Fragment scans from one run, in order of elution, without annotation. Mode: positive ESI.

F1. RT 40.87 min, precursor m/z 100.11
(55.055,217), (58.030,27), (59.062,999), (60.045,29), (60.906,21),
(69.035,23), (83.087,559), (84.954,25), (100.113,223)

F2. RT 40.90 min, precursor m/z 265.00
(103.143,16), (108.973,20), (180.119,15), (201.886,19), (223.978,429),
(241.988,999), (256.004,303)

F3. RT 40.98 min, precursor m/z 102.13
(58.066,66), (59.062,498), (74.061,89), (74.097,150), (102.129,999)

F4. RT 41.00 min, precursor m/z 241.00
(60.045,200), (109.947,165), (111.134,168), (120.985,156), (213.116,181),
(213.993,999), (221.925,175), (223.978,664), (224.136,205), (232.004,663)

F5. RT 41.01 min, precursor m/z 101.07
(55.055,52), (59.062,999), (60.046,52), (60.065,10), (74.061,24),
(74.097,25), (83.087,137), (84.090,17), (101.072,49)

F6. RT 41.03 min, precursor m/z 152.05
(58.066,120), (59.074,176), (97.028,11), (105.992,12), (152.048,999)

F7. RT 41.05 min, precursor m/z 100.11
(52.919,12), (55.055,148), (59.062,999), (60.045,22), (69.910,12),
(83.087,295), (100.113,111)

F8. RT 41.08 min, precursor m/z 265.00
(196.967,23), (223.978,341), (241.988,999), (256.004,270)

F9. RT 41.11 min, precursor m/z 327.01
(98.985,999), (152.905,24), (174.993,484), (203.066,29), (251.001,118),
(262.882,26)

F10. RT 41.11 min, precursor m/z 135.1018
(61.451,228), (62.859,224), (67.644,237), (80.510,219), (94.066,999),
(96.592,230), (103.293,227), (120.218,227)

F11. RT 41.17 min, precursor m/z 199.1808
(69.071,231), (74.097,999), (75.101,19), (83.086,20), (100.076,313),
(111.118,246), (118.884,20), (155.092,18), (199.182,749)

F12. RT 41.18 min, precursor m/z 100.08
(55.055,145), (56.966,13), (57.071,14), (58.030,17), (59.062,999),
(60.045,60), (64.885,11), (69.035,12), (83.087,304), (100.077,917)

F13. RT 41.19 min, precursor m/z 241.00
(59.046,119), (60.046,176), (80.890,124), (134.929,141), (213.993,999),
(223.978,690), (232.004,675)

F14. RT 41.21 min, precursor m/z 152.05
(58.066,105), (59.074,175), (93.070,14), (117.136,13), (135.158,15),
(152.048,999)

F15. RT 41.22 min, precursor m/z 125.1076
(109.077,31), (111.021,455), (125.108,999)

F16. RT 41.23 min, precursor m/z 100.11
(55.055,103), (58.030,20), (59.062,999), (60.045,54), (83.087,269),
(100.113,89)

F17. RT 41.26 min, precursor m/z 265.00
(87.004,14), (90.980,14), (223.977,397), (241.988,999), (242.013,32),
(256.004,335)

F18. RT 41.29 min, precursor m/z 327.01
(98.985,999), (174.993,519), (219.005,37), (251.002,190)

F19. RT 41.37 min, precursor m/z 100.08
(55.055,100), (59.062,999), (60.045,48), (69.034,13), (83.086,228),
(97.863,10), (100.077,728)

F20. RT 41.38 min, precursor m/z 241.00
(60.080,112), (213.993,999), (223.977,534), (232.004,791)

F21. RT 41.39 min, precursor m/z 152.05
(50.937,16), (58.066,151), (59.074,173), (89.060,29), (99.053,16),
(152.048,999)

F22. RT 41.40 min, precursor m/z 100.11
(55.055,73), (59.062,999), (60.045,57), (83.086,174), (100.113,59)

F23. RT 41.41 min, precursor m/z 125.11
(58.920,20), (111.021,425), (125.108,999)

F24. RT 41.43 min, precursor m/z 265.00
(214.977,15), (223.978,410), (237.993,17), (241.988,999), (256.004,316)

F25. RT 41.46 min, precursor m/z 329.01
(70.009,27), (82.965,31), (98.985,999), (153.078,29), (174.993,363),
(176.990,104), (201.926,36), (251.000,34), (252.997,68)

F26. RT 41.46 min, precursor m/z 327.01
(69.043,25), (82.017,29), (98.985,999), (110.084,25), (117.996,31),
(161.877,26), (174.993,496), (251.001,139)

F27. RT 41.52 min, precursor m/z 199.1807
(69.071,156), (72.045,22), (74.097,999), (75.101,30), (83.087,30),
(85.874,21), (100.077,330), (111.118,324), (175.986,32), (199.181,800)

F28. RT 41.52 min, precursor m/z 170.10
(72.046,306), (83.086,48), (89.072,825), (114.962,24), (170.097,999)

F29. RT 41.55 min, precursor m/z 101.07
(55.055,19), (59.062,999), (60.045,49), (60.065,14), (74.061,15),
(74.098,17), (83.087,41), (101.072,52)

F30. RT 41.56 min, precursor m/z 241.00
(55.973,87), (64.939,87), (74.953,120), (101.134,101), (168.069,102),
(202.807,115), (213.993,999), (223.978,493), (232.005,526)

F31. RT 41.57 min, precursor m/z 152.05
(58.066,133), (59.074,214), (89.061,50), (134.061,24), (152.048,999)

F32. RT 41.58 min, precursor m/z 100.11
(55.055,57), (59.062,999), (60.045,52), (83.087,113), (100.113,32)

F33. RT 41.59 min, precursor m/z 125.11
(69.046,26), (98.052,14), (111.021,274), (125.108,999)

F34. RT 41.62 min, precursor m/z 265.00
(223.978,375), (241.988,999), (256.004,310)

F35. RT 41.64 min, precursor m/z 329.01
(98.985,999), (174.994,333), (176.990,144), (196.772,32), (251.003,43),
(252.998,69), (274.960,36)

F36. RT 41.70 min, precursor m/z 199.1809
(67.021,17), (69.071,241), (74.098,999), (83.087,29), (100.077,379),
(111.118,290), (175.986,26), (199.182,819)

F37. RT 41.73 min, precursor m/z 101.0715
(55.055,16), (59.062,999), (60.046,52), (60.065,14), (74.097,23),
(83.087,30), (101.072,60)

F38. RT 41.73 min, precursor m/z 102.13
(58.066,31), (59.062,999), (60.045,46), (60.059,11), (60.065,48),
(72.082,13), (74.061,32), (74.097,101), (102.129,823)

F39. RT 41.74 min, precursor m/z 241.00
(56.922,152), (58.041,140), (72.047,179), (82.104,203), (174.964,194),
(213.993,999), (223.979,422), (232.003,407)

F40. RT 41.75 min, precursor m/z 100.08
(55.055,46), (59.062,999), (60.046,54), (83.087,115), (100.077,521)

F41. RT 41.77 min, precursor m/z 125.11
(69.046,21), (110.085,13), (111.021,195), (125.108,999)

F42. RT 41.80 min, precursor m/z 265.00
(179.119,19), (211.765,20), (223.978,425), (241.988,999), (256.004,250)

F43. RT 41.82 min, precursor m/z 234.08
(56.993,80), (76.873,77), (88.022,100), (89.922,80), (112.074,78),
(128.954,85), (144.994,675), (234.078,999)

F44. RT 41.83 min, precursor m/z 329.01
(71.987,30), (98.985,999), (174.993,330), (176.990,181), (212.866,36),
(223.123,36), (252.998,57)

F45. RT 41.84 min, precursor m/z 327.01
(98.985,999), (174.993,522), (182.126,37), (251.001,180)

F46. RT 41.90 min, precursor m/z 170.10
(72.045,356), (83.087,46), (89.072,911), (137.829,24), (170.097,999)

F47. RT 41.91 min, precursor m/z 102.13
(58.066,31), (59.062,999), (60.046,60), (60.059,11), (60.065,48),
(74.061,33), (74.098,97), (102.129,618)

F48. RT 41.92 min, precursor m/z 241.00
(52.063,168), (59.090,192), (75.951,204), (183.816,231), (213.994,999),
(223.977,271), (232.005,960)

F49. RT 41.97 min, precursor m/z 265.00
(111.038,16), (176.901,17), (223.978,469), (241.989,999), (256.004,308)

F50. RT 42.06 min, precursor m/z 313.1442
(91.055,999), (135.017,65), (149.024,547), (272.970,294)

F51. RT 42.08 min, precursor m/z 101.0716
(55.055,12), (59.062,999), (60.046,57), (60.065,13), (74.098,12),
(83.087,17), (101.072,52)

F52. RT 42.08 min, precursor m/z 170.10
(72.046,482), (83.087,149), (89.072,879), (92.050,54), (170.097,999)

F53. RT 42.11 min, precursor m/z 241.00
(73.029,274), (191.785,214), (212.834,203), (213.993,999), (223.977,410),
(232.004,836)

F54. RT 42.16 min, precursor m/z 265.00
(69.983,15), (105.093,17), (223.978,378), (239.091,16), (241.988,999),
(242.948,20), (256.004,282)

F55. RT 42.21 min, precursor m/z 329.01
(98.985,999), (100.971,35), (174.993,397), (176.990,211), (252.998,65),
(279.036,35)

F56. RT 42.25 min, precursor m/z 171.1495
(72.045,266), (83.087,62), (89.072,500), (90.075,14), (171.150,999)

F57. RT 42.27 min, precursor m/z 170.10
(72.045,425), (83.087,44), (89.072,940), (92.050,51), (170.097,999)

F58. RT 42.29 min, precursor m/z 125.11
(53.208,19), (55.762,16), (111.021,400), (125.108,999)

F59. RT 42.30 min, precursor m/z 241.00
(94.001,196), (213.994,999), (232.005,362)

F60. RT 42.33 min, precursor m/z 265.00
(71.971,18), (223.978,399), (241.988,999), (256.004,289)

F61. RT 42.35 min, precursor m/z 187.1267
(83.087,151), (88.022,999), (104.993,32), (142.069,22), (187.127,997)

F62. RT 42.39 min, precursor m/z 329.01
(75.065,25), (75.893,26), (98.985,999), (107.138,28), (174.993,337),
(176.990,225), (191.981,33), (252.999,162)

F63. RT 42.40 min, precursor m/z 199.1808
(69.071,166), (74.097,999), (80.949,16), (83.086,32), (100.077,283),
(111.118,254), (158.954,22), (175.987,19), (185.808,17), (199.181,778)

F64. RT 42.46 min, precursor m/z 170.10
(67.011,34), (72.045,352), (83.086,52), (89.072,805), (170.097,999)

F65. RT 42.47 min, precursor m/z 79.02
(50.930,16), (61.012,196), (62.020,72), (63.999,715), (66.221,15),
(69.376,16), (79.022,999)

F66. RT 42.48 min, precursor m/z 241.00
(73.029,241), (115.991,211), (168.847,264), (212.839,363), (213.994,999)

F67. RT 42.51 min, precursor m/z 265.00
(52.999,14), (109.908,20), (196.968,18), (223.977,380), (241.988,999),
(256.004,298)

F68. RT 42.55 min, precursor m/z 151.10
(58.066,197), (58.925,169), (71.034,153), (89.061,999), (108.850,178)

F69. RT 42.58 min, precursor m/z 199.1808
(55.893,22), (69.071,187), (72.046,31), (74.097,999), (83.087,26),
(100.076,340), (111.117,282), (199.181,793)

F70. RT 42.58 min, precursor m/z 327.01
(98.985,999), (146.098,33), (174.993,485), (185.211,31), (202.810,32),
(251.001,177), (255.731,33)

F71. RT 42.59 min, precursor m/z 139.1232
(75.105,48), (83.087,250), (96.946,45), (98.985,124), (116.987,75),
(139.124,999)

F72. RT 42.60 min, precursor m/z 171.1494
(64.920,8), (72.045,260), (83.086,53), (89.072,479), (171.150,999)

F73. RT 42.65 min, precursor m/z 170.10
(72.046,480), (83.086,133), (89.072,921), (170.097,999)

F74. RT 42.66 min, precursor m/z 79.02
(59.625,14), (61.012,224), (62.020,37), (63.999,724), (67.907,16),
(79.022,999)

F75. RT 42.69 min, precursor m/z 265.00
(53.969,13), (146.179,17), (223.978,425), (241.988,999), (251.985,23),
(256.003,298)

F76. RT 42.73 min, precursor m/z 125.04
(88.047,58), (89.999,63), (111.021,999), (125.037,923)

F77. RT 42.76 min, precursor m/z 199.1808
(69.071,232), (72.046,21), (74.098,999), (80.949,19), (83.087,19),
(100.077,285), (111.118,264), (199.182,794)

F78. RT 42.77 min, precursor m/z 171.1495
(55.055,7), (72.045,227), (83.086,47), (89.072,513), (171.150,999)

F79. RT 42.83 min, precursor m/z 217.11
(66.072,36), (111.045,87), (155.070,355), (173.082,357), (217.107,999)

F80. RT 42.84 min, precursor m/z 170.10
(51.973,21), (72.046,372), (83.087,49), (89.072,869), (170.097,999)

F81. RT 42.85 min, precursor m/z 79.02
(56.076,11), (57.257,13), (57.437,12), (61.012,220), (62.020,70),
(63.999,710), (65.388,11), (79.022,999)

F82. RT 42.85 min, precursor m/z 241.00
(130.075,247), (213.993,999), (223.978,472), (232.004,484)

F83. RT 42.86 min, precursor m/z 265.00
(196.815,20), (223.978,312), (241.988,999), (256.004,275)

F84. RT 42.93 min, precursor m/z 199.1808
(69.071,229), (74.097,999), (75.101,25), (90.892,18), (100.076,287),
(111.118,236), (199.181,810)

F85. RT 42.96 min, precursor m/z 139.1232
(57.055,34), (83.087,160), (98.985,144), (139.124,999)

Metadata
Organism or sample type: Cellulomonas_sp
Acquired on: Q Exactive
Preparation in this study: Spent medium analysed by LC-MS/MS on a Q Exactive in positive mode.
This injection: material: spent medium; treatment: bacterial isolate incubation in plant exudates; strain: URHD0024; method: Q Exactive, positive mode, LC-MS/MS
Dataset: Avena isolates exudates uptake
